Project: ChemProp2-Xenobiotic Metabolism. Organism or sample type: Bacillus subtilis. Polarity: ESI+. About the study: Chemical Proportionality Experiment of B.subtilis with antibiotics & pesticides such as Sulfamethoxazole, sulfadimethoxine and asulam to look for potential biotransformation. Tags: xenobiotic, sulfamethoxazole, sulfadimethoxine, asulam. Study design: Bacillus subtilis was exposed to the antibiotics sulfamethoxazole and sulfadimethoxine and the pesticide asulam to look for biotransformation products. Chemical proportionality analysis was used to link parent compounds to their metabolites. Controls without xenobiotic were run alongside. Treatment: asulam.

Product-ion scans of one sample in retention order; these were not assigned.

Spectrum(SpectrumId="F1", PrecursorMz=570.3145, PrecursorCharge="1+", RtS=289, msms=[(57.0706, 6), (71.0853, 5), (74.0971, 97), (96.0784, 11), (132.0552, 100), (134.0521, 20), (183.1618, 9), (205.1438, 9), (211.9926, 8), (217.8618, 44), (284.9791, 6), (303.3257, 12), (339.4009, 6), (384.3015, 7), (387.8620, 7), (494.6032, 7)])

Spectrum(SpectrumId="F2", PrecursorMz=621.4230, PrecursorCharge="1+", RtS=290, msms=[(74.0971, 100), (147.1860, 10), (183.1624, 50), (185.1593, 15)])

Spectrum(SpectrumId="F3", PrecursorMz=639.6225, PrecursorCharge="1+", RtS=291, msms=[(57.0706, 21), (71.0862, 19), (85.1018, 12), (88.0764, 5), (113.0760, 2), (114.0724, 27), (298.3106, 12), (323.3108, 5), (324.3073, 100), (639.6228, 17)])

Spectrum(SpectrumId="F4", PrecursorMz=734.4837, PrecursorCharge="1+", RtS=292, msms=[(66.0383, 4), (74.0971, 100), (81.0081, 4), (139.1493, 5), (147.1855, 20), (183.1627, 56), (185.1593, 51), (303.3137, 7), (356.1239, 4)])

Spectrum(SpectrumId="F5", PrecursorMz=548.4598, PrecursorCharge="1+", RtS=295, msms=[(59.0499, 25), (74.0971, 100), (80.9483, 7), (127.0377, 5), (162.8374, 6), (421.5136, 6)])

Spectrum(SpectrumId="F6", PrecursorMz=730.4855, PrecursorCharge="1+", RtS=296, msms=[(57.0342, 16), (59.0499, 4), (74.0971, 100), (99.0811, 4), (147.1858, 13), (157.1227, 4), (183.1624, 83), (185.1595, 18), (292.2286, 4), (401.2968, 2), (403.2909, 3)])

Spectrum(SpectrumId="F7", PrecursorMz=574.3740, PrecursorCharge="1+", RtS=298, msms=[(57.0706, 12), (74.0971, 100), (134.0526, 5), (224.1200, 3), (228.7571, 4), (303.3248, 4), (425.0695, 4)])

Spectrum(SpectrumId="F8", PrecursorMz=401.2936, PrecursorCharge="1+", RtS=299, msms=[(57.0706, 3), (74.0971, 100), (147.1854, 4), (183.1622, 11), (221.0744, 2), (401.2879, 16)])

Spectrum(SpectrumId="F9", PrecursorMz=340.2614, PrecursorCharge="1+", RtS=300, msms=[(57.0706, 13), (74.0971, 100), (98.9846, 43), (155.0467, 8), (211.1100, 4), (218.1550, 4)])

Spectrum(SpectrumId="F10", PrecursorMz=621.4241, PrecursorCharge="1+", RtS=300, msms=[(59.0498, 6), (74.0971, 100), (147.1853, 9), (183.1623, 52), (185.1590, 13), (303.3181, 4)])

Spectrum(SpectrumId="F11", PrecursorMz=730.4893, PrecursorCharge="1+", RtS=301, msms=[(57.0707, 2), (74.0971, 100), (147.1859, 14), (183.1624, 85), (185.1595, 15), (292.2279, 5), (403.2867, 2)])

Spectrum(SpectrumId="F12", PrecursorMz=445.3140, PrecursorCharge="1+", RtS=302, msms=[(61.9265, 3), (74.0971, 19), (87.1081, 2), (108.9775, 2), (118.8751, 3), (178.1201, 3), (187.0335, 3), (303.3297, 5), (445.3145, 100)])

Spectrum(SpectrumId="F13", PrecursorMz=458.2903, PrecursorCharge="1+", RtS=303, msms=[(57.0706, 10), (74.0971, 100), (133.0650, 11)])

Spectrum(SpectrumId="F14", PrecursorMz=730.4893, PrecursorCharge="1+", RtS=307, msms=[(63.9936, 2), (74.0971, 100), (80.9487, 4), (113.9578, 2), (147.1855, 14), (175.1075, 2), (183.1623, 83), (185.1600, 15), (200.1129, 3), (292.2280, 4), (294.2263, 3), (401.2890, 2), (403.2928, 3), (650.4490, 2)])

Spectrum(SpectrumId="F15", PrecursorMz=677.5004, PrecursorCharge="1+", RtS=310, msms=[(57.0341, 2), (57.0706, 5), (59.0499, 29), (74.0970, 100), (81.0317, 3), (89.0602, 3), (101.0600, 3), (117.0910, 5), (132.0552, 16), (183.1618, 2), (192.9274, 2), (303.3133, 3), (303.3476, 3), (341.2555, 2), (524.4515, 3), (619.3067, 3), (661.6967, 2), (667.1527, 2)])

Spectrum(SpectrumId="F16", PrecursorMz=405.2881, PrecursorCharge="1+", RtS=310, msms=[(56.0502, 16), (57.0706, 4), (74.0243, 22), (74.0971, 100), (75.0270, 11), (75.1005, 3), (102.0554, 3), (133.0642, 3), (143.9779, 2), (144.0449, 3), (147.1859, 3), (149.0271, 6), (166.0531, 20), (167.0568, 7), (183.1616, 2), (185.1593, 8), (223.1859, 4), (295.2824, 6), (341.2885, 28)])

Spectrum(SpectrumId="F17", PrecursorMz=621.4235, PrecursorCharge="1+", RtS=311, msms=[(59.0498, 4), (74.0971, 100), (147.1854, 8), (183.1624, 51), (185.1594, 14), (303.3102, 4), (317.7023, 2), (621.4166, 14)])

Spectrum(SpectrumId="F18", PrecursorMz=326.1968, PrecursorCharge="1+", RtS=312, msms=[(57.0705, 4), (80.9484, 5), (137.0091, 3), (153.0035, 13), (155.0191, 20), (171.0141, 100), (194.0302, 5), (219.0867, 3), (221.1025, 14), (237.0975, 41), (237.1249, 2), (260.1127, 2), (285.1693, 2), (303.1807, 26)])

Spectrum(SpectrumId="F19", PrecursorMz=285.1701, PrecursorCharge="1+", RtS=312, msms=[(137.0087, 2), (153.0035, 10), (155.0192, 21), (171.0141, 100), (194.0298, 5), (217.7646, 3), (221.1026, 7), (237.0974, 17)])

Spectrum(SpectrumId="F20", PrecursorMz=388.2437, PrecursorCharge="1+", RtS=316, msms=[(62.9824, 100), (74.0973, 2), (314.2437, 2), (340.2224, 13), (358.2328, 84), (370.2330, 7), (388.2434, 89)])

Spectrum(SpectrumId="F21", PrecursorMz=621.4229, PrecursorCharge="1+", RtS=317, msms=[(59.0500, 4), (74.0971, 100), (147.1858, 10), (183.1626, 53), (185.1594, 14)])

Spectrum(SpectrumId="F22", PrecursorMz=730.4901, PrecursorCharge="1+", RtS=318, msms=[(54.9048, 3), (59.0500, 2), (74.0971, 81), (80.9483, 3), (147.1855, 11), (183.1625, 100), (185.1595, 15), (218.0482, 9), (218.0743, 5), (254.8239, 2), (292.2283, 5), (303.3439, 4), (403.2893, 2), (521.9092, 3), (552.3096, 3)])

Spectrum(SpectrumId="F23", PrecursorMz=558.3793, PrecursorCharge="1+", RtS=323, msms=[(57.0706, 13), (74.0971, 100), (85.0653, 3), (91.0548, 2), (133.1014, 23), (149.0962, 4), (171.1016, 3), (189.1124, 2)])

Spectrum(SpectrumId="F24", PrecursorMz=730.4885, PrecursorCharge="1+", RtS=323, msms=[(74.0971, 100), (89.0602, 2), (147.1857, 13), (183.1624, 89), (185.1593, 17), (255.2316, 7), (292.2302, 4), (401.2935, 3), (403.2921, 2)])

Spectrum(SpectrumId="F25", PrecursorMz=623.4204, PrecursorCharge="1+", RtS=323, msms=[(59.0498, 11), (74.0971, 100), (75.1003, 2), (133.1011, 5), (147.1857, 12), (183.1623, 55), (184.1663, 3), (185.1594, 34), (507.2710, 12)])

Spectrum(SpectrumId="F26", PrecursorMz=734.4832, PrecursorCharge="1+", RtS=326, msms=[(59.0499, 12), (70.0656, 2), (74.0971, 100), (81.0318, 3), (117.0911, 3), (147.1855, 12), (151.1178, 2), (183.1625, 48), (184.1660, 5), (185.1593, 46), (232.0463, 2), (294.2244, 6), (303.3331, 5), (372.2461, 6), (525.4648, 3), (627.4070, 2)])

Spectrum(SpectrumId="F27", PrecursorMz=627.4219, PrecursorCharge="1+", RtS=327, msms=[(57.0342, 15), (57.0707, 8), (59.0499, 50), (74.0971, 100), (75.1003, 12), (81.0315, 7), (117.0908, 12), (175.1315, 7), (185.1589, 12), (186.1639, 5), (224.7399, 10), (343.8549, 6), (389.2439, 7), (627.4191, 76)])

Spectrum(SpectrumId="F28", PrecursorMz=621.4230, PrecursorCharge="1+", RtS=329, msms=[(74.0971, 100), (147.1858, 9), (183.1624, 54), (185.1593, 12)])

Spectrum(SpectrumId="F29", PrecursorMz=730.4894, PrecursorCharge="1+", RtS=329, msms=[(57.0705, 2), (59.0496, 3), (74.0971, 100), (147.1858, 13), (183.1624, 78), (185.1594, 14), (292.2272, 4)])

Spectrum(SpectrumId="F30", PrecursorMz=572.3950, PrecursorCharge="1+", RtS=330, msms=[(57.0340, 4), (57.0707, 10), (59.0499, 18), (74.0971, 100), (89.0601, 2), (96.0789, 6), (132.0553, 31), (133.1017, 10), (134.0522, 19), (183.1618, 4), (185.1597, 2), (205.1435, 3), (224.7483, 2)])

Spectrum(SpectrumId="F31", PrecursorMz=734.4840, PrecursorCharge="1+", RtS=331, msms=[(59.0499, 3), (74.0971, 100), (75.1005, 3), (147.1857, 14), (183.1624, 54), (184.1661, 3), (185.1593, 49), (294.2249, 3), (303.3252, 2), (403.2923, 3)])

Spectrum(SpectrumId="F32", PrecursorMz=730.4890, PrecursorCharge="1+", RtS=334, msms=[(59.0499, 4), (74.0971, 100), (147.1857, 13), (183.1624, 80), (185.1593, 15), (292.2283, 4), (294.2252, 2), (401.2939, 2), (403.2904, 2)])

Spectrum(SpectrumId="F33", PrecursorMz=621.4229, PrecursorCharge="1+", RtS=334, msms=[(74.0971, 100), (147.1856, 10), (183.1623, 48), (185.1593, 12)])

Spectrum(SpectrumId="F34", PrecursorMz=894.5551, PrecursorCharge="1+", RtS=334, msms=[(74.0971, 86), (147.1857, 17), (183.1624, 100), (184.1661, 2), (185.1593, 32), (292.2279, 7), (294.2248, 6), (401.2943, 16), (403.2913, 21), (405.2879, 5)])

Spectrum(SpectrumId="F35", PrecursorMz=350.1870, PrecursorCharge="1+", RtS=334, msms=[(74.0971, 100), (85.1078, 2), (96.0791, 16), (104.9335, 2), (132.0551, 69), (166.0028, 2), (303.3279, 5)])

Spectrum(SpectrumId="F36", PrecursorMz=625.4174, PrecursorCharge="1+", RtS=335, msms=[(57.0342, 3), (59.0499, 15), (74.0971, 100), (75.1003, 3), (84.0498, 2), (121.9897, 2), (147.1853, 12), (183.1624, 26), (185.1594, 45), (245.0377, 2), (303.3192, 3)])

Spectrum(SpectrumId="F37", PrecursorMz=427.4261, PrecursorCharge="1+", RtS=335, msms=[(57.0707, 10), (74.0971, 100), (153.0119, 32), (224.7386, 3)])

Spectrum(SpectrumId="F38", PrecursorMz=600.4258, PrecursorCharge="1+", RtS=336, msms=[(57.0706, 13), (74.0971, 100), (89.0603, 2), (111.0807, 3), (127.0753, 2), (133.1014, 17), (153.0911, 4), (171.1017, 2)])

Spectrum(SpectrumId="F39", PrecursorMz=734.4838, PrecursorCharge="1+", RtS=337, msms=[(74.0971, 100), (75.1005, 3), (147.1857, 13), (183.1623, 51), (184.1662, 3), (185.1594, 50), (186.1629, 2), (294.2259, 3)])

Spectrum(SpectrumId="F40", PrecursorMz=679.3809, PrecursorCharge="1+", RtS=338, msms=[(74.0971, 56), (86.0973, 2), (96.0787, 9), (132.0553, 100), (134.0522, 19), (147.1860, 4), (183.1624, 21), (185.1593, 5), (205.1442, 16), (207.1416, 3), (241.1209, 12), (243.1167, 8), (303.3369, 3), (350.1864, 7), (352.1815, 8)])
